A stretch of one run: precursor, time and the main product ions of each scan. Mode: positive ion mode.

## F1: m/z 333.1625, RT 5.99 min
[105.036,366],[106.040,32],[149.064,999],[150.067,130],[179.007,33],[197.018,55],[215.029,74]

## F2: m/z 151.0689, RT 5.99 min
[77.041,236],[95.052,310],[105.038,999],[106.041,128],[149.064,165]

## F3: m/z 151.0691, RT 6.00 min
[77.041,253],[95.052,304],[96.055,31],[105.038,999],[106.041,137],[149.064,156]

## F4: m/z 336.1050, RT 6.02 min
[105.036,999],[106.040,93],[149.064,915],[150.068,203],[151.070,68],[160.996,112],[179.007,267],[197.018,445],[215.029,665],[285.073,82]

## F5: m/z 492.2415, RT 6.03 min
[105.036,461],[149.064,675],[215.029,113],[285.073,98],[334.106,999],[335.109,101],[371.091,141],[389.102,97],[475.121,336],[476.124,85]

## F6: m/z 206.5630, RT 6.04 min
[77.041,120],[95.052,165],[105.037,942],[106.042,52],[117.004,63],[160.995,226],[165.997,40],[179.006,490],[197.019,999],[198.021,36]

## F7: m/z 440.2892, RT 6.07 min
[109.103,56],[149.064,99],[155.014,71],[268.271,143],[299.267,999],[300.269,226],[355.226,176],[373.236,597],[374.238,94],[391.249,142]

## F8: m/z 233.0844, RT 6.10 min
[131.005,541],[149.016,649],[153.024,435],[155.041,400],[167.028,460],[171.036,754],[189.048,905],[207.060,348],[209.052,595],[227.063,999]

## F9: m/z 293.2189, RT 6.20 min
[81.036,66],[95.052,311],[95.087,91],[105.072,81],[133.104,59],[149.100,62],[151.115,999],[152.117,108],[163.116,64],[293.218,155]

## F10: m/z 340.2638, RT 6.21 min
[95.088,208],[105.037,699],[109.104,181],[163.079,689],[238.155,248],[245.077,173],[247.161,208],[338.116,999],[338.247,307],[340.263,979]

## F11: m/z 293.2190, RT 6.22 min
[93.072,87],[95.051,520],[105.072,98],[107.051,139],[145.105,91],[149.100,152],[151.116,999],[163.114,152],[278.221,84],[293.219,160]

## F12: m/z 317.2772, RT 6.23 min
[95.088,63],[105.036,346],[106.039,36],[109.104,38],[149.063,999],[150.068,115]

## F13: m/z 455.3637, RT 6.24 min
[95.088,999],[121.105,509],[133.104,630],[135.120,777],[149.136,506],[159.120,491],[261.192,680],[351.196,623],[369.206,760],[453.275,644]

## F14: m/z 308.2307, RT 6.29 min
[122.063,82],[138.130,53],[164.111,716],[165.112,56],[178.130,59],[192.144,999],[193.148,106],[262.224,86],[288.205,66],[290.221,166]

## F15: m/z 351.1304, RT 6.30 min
[107.089,44],[133.105,35],[151.114,52],[229.082,45],[247.089,30],[311.199,40],[329.211,36],[349.199,39],[349.246,42],[351.131,999]

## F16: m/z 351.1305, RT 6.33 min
[81.072,43],[107.088,48],[121.104,43],[135.085,40],[151.116,54],[311.200,94],[329.207,54],[349.206,56],[349.246,64],[351.131,999]

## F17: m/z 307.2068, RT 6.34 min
[119.087,35],[123.047,141],[164.111,153],[178.128,44],[179.111,57],[192.144,49],[193.127,999],[194.132,51],[291.288,36]

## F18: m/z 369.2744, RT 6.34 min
[81.072,213],[93.073,201],[95.051,248],[105.073,219],[107.088,259],[133.103,208],[151.115,999],[165.132,260],[179.148,210],[277.224,613]

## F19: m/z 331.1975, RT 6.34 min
[91.057,40],[105.037,292],[119.052,314],[149.063,999],[150.067,129],[163.080,336],[164.082,38],[193.128,40],[329.207,43],[331.198,310]

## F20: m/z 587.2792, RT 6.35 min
[176.097,24],[261.117,45],[313.283,55],[320.147,199],[321.152,42],[351.131,80],[401.241,28],[584.372,25],[585.364,39],[587.279,999]

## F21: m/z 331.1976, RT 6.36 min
[91.056,40],[105.036,358],[119.052,351],[149.064,999],[150.067,106],[163.080,343],[164.084,45],[311.194,33],[329.205,54],[331.197,215]

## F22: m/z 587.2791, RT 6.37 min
[158.087,39],[261.118,40],[313.284,80],[320.148,182],[321.152,39],[351.131,82],[584.366,33],[585.266,32],[585.366,40],[587.279,999]

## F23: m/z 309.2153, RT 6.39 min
[123.047,133],[151.116,30],[165.095,769],[166.098,62],[179.111,126],[193.128,999],[194.131,91],[263.209,57],[291.204,36]

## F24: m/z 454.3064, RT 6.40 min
[98.986,42],[109.104,40],[155.015,92],[239.244,32],[282.288,162],[313.283,999],[314.287,235]

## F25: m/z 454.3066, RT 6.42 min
[95.087,35],[98.986,44],[109.104,35],[155.015,114],[282.288,151],[283.292,43],[313.283,999],[314.287,225]

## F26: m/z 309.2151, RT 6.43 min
[165.096,999],[166.099,94],[179.111,107],[193.128,179],[245.198,50],[263.208,38],[291.205,45]

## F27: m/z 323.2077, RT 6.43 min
[109.008,131],[137.004,999],[155.014,133],[211.079,45]

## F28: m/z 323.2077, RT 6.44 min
[109.007,103],[137.003,999],[155.015,124],[211.080,34]

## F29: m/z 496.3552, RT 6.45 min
[86.098,41],[104.110,254],[125.002,56],[149.064,35],[184.079,999],[185.081,65],[313.284,65],[478.346,33],[496.355,180]

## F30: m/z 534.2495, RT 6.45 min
[105.036,100],[149.064,999],[150.068,111],[193.091,78],[261.118,78],[347.121,58],[449.208,63],[467.219,73],[531.380,511],[532.385,214]

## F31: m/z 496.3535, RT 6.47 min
[86.099,67],[104.110,210],[125.002,57],[184.078,999],[185.082,56],[313.283,56],[478.347,50],[493.328,40],[494.324,38],[496.352,198]

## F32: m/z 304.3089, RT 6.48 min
[91.056,835],[95.087,104],[152.112,113],[211.211,121],[212.244,999],[213.247,147],[242.196,132],[260.208,303],[288.205,591],[304.309,988]

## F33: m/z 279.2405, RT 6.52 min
[67.057,508],[81.073,882],[93.073,237],[95.088,999],[107.087,215],[109.104,295],[121.104,222],[179.007,243],[197.019,280],[215.029,687]

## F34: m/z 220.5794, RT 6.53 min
[77.042,68],[95.052,139],[105.037,679],[106.041,87],[160.996,206],[179.007,411],[197.018,721],[198.022,97],[215.029,999],[216.032,67]

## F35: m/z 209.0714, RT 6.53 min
[77.040,152],[84.963,74],[95.052,198],[105.037,999],[149.064,164],[160.997,149],[179.006,305],[197.018,680],[199.069,74],[203.063,61]

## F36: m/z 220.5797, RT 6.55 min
[77.041,107],[95.051,172],[105.038,782],[106.040,57],[117.005,73],[160.995,99],[179.006,345],[197.018,584],[215.028,999],[217.080,75]

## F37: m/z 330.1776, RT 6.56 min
[105.036,999],[106.041,74],[149.064,767],[163.080,139],[179.007,223],[197.018,391],[215.029,563],[217.082,83],[265.121,82],[283.131,101]

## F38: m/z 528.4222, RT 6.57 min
[105.037,115],[142.943,65],[163.081,104],[206.124,69],[207.131,647],[208.138,504],[209.141,67],[362.140,111],[503.156,121],[528.422,999]

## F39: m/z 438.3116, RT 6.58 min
[105.036,86],[149.065,43],[155.016,68],[163.082,42],[266.293,999],[267.296,199],[284.304,246],[364.273,67],[435.287,56],[438.311,122]

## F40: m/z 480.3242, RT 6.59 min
[105.036,161],[109.105,87],[163.080,145],[165.097,326],[308.306,175],[339.301,927],[340.306,245],[460.322,193],[477.334,119],[478.331,999]

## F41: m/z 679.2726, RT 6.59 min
[335.229,41],[337.115,999],[338.119,196],[365.148,647],[366.151,131],[676.423,59],[676.926,45],[677.441,35]

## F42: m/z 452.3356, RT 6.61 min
[89.062,174],[111.046,169],[145.127,304],[155.075,999],[157.092,280],[163.138,539],[173.086,219],[217.113,171],[317.206,288],[449.268,184]

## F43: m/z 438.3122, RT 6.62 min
[155.016,67],[155.075,145],[163.137,46],[266.293,999],[267.297,216],[284.304,239],[285.307,62],[364.271,81],[420.299,57],[438.311,121]

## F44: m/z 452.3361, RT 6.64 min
[89.061,213],[145.127,251],[155.075,999],[157.091,227],[163.138,371],[173.086,176],[217.114,186],[317.206,217],[449.265,330],[450.267,157]

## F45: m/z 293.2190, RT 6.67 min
[93.072,123],[95.087,133],[105.037,374],[107.088,134],[119.089,124],[151.116,148],[160.997,158],[179.007,356],[197.018,703],[215.030,999]

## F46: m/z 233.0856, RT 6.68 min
[77.041,67],[95.052,104],[105.037,695],[106.040,61],[160.997,167],[179.007,371],[197.018,691],[198.021,65],[215.030,999],[216.033,93]

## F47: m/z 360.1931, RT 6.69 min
[105.037,991],[106.040,78],[163.081,999],[164.084,87],[179.007,47],[197.019,82],[215.030,117]

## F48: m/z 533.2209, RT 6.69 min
[105.037,865],[163.081,999],[215.030,132],[301.120,289],[362.141,817],[381.115,127],[399.126,460],[503.156,837],[504.160,265],[521.167,306]

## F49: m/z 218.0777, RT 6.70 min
[77.042,162],[95.052,188],[105.038,772],[106.038,69],[150.988,120],[160.998,176],[179.007,255],[197.019,736],[215.030,999],[216.030,58]

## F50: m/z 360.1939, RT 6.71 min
[105.037,984],[106.041,71],[163.081,999],[164.085,95],[179.008,47],[197.019,84],[215.030,111]

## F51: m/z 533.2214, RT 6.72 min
[105.037,872],[163.081,999],[215.030,122],[301.121,290],[362.142,831],[381.115,117],[399.126,454],[503.157,894],[504.160,280],[521.168,285]

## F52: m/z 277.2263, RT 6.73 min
[81.072,158],[93.073,267],[95.089,159],[105.073,164],[133.106,141],[147.120,110],[160.997,135],[179.009,534],[197.019,814],[215.030,999]

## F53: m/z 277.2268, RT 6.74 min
[79.058,126],[81.074,222],[93.073,147],[95.089,150],[107.089,132],[133.105,129],[160.998,160],[179.008,337],[197.020,714],[215.030,999]

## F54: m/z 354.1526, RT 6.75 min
[105.037,999],[106.041,52],[163.082,337],[164.085,31],[199.053,103],[303.082,42]

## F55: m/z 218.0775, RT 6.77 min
[77.041,101],[95.053,203],[105.038,979],[106.042,88],[150.989,90],[160.997,207],[179.008,440],[197.019,921],[202.019,80],[215.031,999]

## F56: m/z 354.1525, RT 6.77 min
[95.053,39],[105.037,999],[106.040,72],[163.081,397],[164.084,31],[197.018,37],[199.052,33],[215.033,62],[303.080,43],[337.221,56]

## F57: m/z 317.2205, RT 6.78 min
[105.037,480],[149.065,999],[150.067,119],[317.220,113]

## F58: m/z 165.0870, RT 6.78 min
[77.041,223],[95.052,305],[105.039,999],[106.042,90]

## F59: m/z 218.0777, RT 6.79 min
[77.042,98],[95.052,114],[105.037,702],[117.005,54],[150.990,96],[160.995,136],[167.029,53],[179.007,336],[197.019,646],[215.031,999]

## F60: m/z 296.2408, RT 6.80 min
[81.036,728],[93.073,389],[95.052,529],[107.089,348],[133.106,430],[151.117,764],[165.134,544],[179.008,361],[197.018,790],[215.030,999]

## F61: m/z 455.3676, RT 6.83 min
[95.089,850],[109.105,852],[121.105,668],[133.106,886],[135.122,665],[147.121,949],[219.181,999],[261.197,812],[337.217,757],[399.174,716]

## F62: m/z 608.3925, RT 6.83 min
[89.062,63],[133.091,102],[144.082,65],[177.119,72],[247.215,58],[267.166,64],[407.221,62],[451.247,60],[605.447,999],[606.449,391]

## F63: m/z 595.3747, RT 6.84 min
[133.091,119],[144.082,70],[177.119,75],[247.215,70],[301.166,79],[302.169,78],[451.247,71],[593.367,314],[593.700,264],[595.373,999]

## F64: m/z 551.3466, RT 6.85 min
[89.063,104],[133.091,150],[177.119,87],[247.217,79],[407.219,101],[451.248,101],[495.277,78],[549.341,597],[549.674,485],[551.346,999]

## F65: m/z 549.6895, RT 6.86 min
[89.063,624],[121.069,405],[133.091,886],[177.119,562],[247.216,570],[407.221,556],[451.247,566],[495.275,542],[546.389,397],[547.393,999]

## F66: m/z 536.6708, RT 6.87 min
[89.063,104],[133.091,174],[247.215,98],[407.220,118],[451.248,145],[534.361,221],[534.663,922],[534.861,123],[534.998,714],[536.669,999]

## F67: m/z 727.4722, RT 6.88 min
[89.063,32],[133.092,68],[144.084,32],[177.120,34],[247.217,44],[291.246,33],[451.251,27],[724.464,47],[724.969,39],[727.472,999]

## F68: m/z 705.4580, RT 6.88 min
[89.064,29],[133.092,54],[144.084,28],[177.120,34],[247.217,48],[291.246,29],[451.252,27],[702.448,53],[702.951,42],[705.457,999]

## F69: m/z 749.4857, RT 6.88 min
[89.064,33],[133.092,68],[144.084,33],[166.098,31],[177.120,38],[247.217,45],[291.246,36],[746.477,44],[746.986,43],[749.486,999]

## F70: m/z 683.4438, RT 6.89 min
[89.064,28],[133.092,61],[144.084,28],[177.120,34],[247.217,45],[291.246,28],[680.434,59],[680.937,48],[681.441,27],[683.443,999]

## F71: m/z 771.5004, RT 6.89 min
[89.064,33],[133.092,71],[166.098,34],[177.120,41],[247.217,44],[291.245,35],[768.493,41],[769.004,48],[769.515,37],[771.500,999]

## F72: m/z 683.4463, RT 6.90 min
[89.064,29],[133.092,52],[144.084,25],[177.121,30],[247.218,40],[291.248,24],[680.437,58],[680.939,44],[681.443,25],[683.446,999]

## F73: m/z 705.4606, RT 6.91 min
[89.064,28],[133.093,53],[144.084,28],[166.099,26],[177.121,30],[247.218,40],[291.247,29],[702.450,56],[702.955,46],[705.460,999]

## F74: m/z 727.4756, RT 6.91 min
[89.064,32],[133.092,61],[144.084,30],[177.121,37],[247.218,40],[291.247,32],[451.253,29],[724.464,49],[724.971,44],[727.475,999]

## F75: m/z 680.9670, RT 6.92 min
[89.064,502],[133.092,999],[144.084,367],[166.099,316],[177.121,494],[247.219,742],[291.246,575],[407.225,350],[451.253,380],[677.480,429]

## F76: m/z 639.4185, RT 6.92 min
[89.064,27],[133.092,50],[144.084,23],[177.121,27],[247.218,33],[451.254,22],[636.408,78],[636.911,59],[637.411,33],[639.417,999]

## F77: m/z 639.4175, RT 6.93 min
[89.064,31],[133.092,46],[177.121,27],[247.219,37],[291.247,21],[451.254,23],[636.409,74],[636.909,54],[637.413,29],[639.418,999]

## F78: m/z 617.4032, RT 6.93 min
[89.064,28],[133.092,47],[144.084,21],[177.121,25],[247.218,35],[451.253,21],[614.395,84],[614.895,58],[615.398,29],[617.403,999]

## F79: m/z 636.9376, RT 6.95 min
[89.064,543],[121.071,318],[133.092,999],[144.084,344],[177.121,492],[247.219,741],[291.247,509],[337.222,441],[633.450,591],[634.455,371]

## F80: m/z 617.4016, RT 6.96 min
[89.064,24],[133.092,37],[144.084,21],[177.121,25],[247.217,32],[451.252,20],[614.393,87],[614.895,59],[615.395,30],[617.402,999]

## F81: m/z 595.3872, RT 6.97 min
[89.064,23],[133.092,43],[144.084,19],[177.121,22],[247.218,28],[451.253,21],[592.379,83],[592.880,60],[593.382,29],[595.387,999]

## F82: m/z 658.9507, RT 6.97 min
[89.064,603],[121.070,330],[133.092,999],[144.085,408],[166.098,383],[177.121,581],[247.218,729],[291.245,418],[407.225,326],[451.252,385]

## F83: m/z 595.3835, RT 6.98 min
[89.063,26],[133.091,36],[144.083,17],[177.120,23],[247.216,27],[451.250,20],[592.375,82],[592.877,56],[593.378,29],[595.384,999]

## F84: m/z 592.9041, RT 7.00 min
[89.063,570],[121.069,334],[133.091,752],[177.120,459],[247.217,601],[291.244,375],[407.222,322],[451.251,318],[589.419,999],[590.421,877]

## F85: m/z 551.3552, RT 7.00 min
[89.063,21],[133.091,38],[177.120,21],[247.216,29],[407.221,20],[451.248,23],[548.347,95],[548.849,66],[549.349,37],[551.355,999]

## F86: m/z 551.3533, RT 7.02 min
[89.063,31],[121.069,24],[133.091,47],[177.119,26],[247.215,27],[451.249,23],[548.345,97],[548.847,63],[549.354,48],[551.355,999]

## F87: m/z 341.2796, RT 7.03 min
[95.089,15],[105.037,114],[109.104,9],[121.106,10],[163.081,129],[264.279,36],[277.107,14],[335.199,12],[339.236,37],[341.280,999]

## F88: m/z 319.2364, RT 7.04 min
[105.037,115],[133.108,70],[150.070,78],[181.045,87],[183.084,73],[189.053,78],[251.090,69],[277.107,100],[317.210,210],[319.236,999]

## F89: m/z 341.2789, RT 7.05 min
[95.089,18],[105.037,80],[123.122,7],[161.071,8],[163.080,124],[252.284,8],[264.277,68],[265.281,14],[339.233,32],[341.279,999]

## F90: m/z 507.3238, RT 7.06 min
[89.063,561],[121.070,205],[133.090,592],[177.119,386],[247.215,209],[504.318,837],[504.367,489],[504.817,682],[505.331,999],[505.366,701]

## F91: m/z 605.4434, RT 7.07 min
[89.062,9],[133.091,10],[319.236,13],[365.150,9],[602.230,17],[602.385,24],[602.886,18],[603.238,9],[603.393,25],[605.446,999]

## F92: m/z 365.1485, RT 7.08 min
[133.093,78],[163.078,67],[207.061,68],[215.029,69],[251.089,173],[263.088,70],[353.210,68],[362.745,142],[363.266,193],[365.149,999]

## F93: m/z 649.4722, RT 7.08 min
[89.063,12],[103.043,14],[133.090,15],[337.116,128],[338.120,24],[646.415,229],[646.917,167],[647.419,99],[647.918,27],[649.473,999]

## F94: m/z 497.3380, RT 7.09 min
[89.063,36],[98.988,74],[133.090,36],[155.015,206],[177.118,17],[241.225,56],[494.330,102],[494.829,68],[495.326,86],[497.339,999]

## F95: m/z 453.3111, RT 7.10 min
[85.103,26],[89.063,52],[133.091,46],[241.224,69],[275.117,29],[428.286,26],[450.303,318],[450.803,228],[451.307,92],[453.311,999]

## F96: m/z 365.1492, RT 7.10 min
[105.038,84],[207.061,127],[277.105,120],[339.234,85],[341.268,80],[359.282,137],[362.246,167],[362.749,178],[363.263,194],[365.150,999]

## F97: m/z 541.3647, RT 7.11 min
[89.062,35],[133.090,40],[166.096,13],[177.118,28],[241.224,69],[538.358,102],[538.859,54],[539.364,53],[539.670,15],[541.366,999]

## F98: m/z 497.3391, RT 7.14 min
[89.063,25],[98.987,33],[133.091,35],[155.016,92],[177.118,23],[241.224,34],[494.330,130],[494.833,91],[495.329,62],[497.339,999]

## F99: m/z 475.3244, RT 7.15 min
[89.063,32],[133.090,36],[165.097,38],[472.316,232],[472.816,141],[473.362,999],[475.324,901]

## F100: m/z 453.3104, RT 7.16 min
[89.063,69],[133.092,58],[241.225,51],[251.090,42],[277.104,40],[428.288,30],[450.301,387],[450.804,304],[451.306,134],[453.311,999]

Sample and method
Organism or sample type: Homo sapiens
MS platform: impact
Method: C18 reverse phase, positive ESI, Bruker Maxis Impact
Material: feces
Extract: methanol-water (1:1)
Clinical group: type 1 diabetes
Dataset: SEED Grants - - Fecal
Keywords: GNPS, SEED Grants, Metabolomics, Fecal
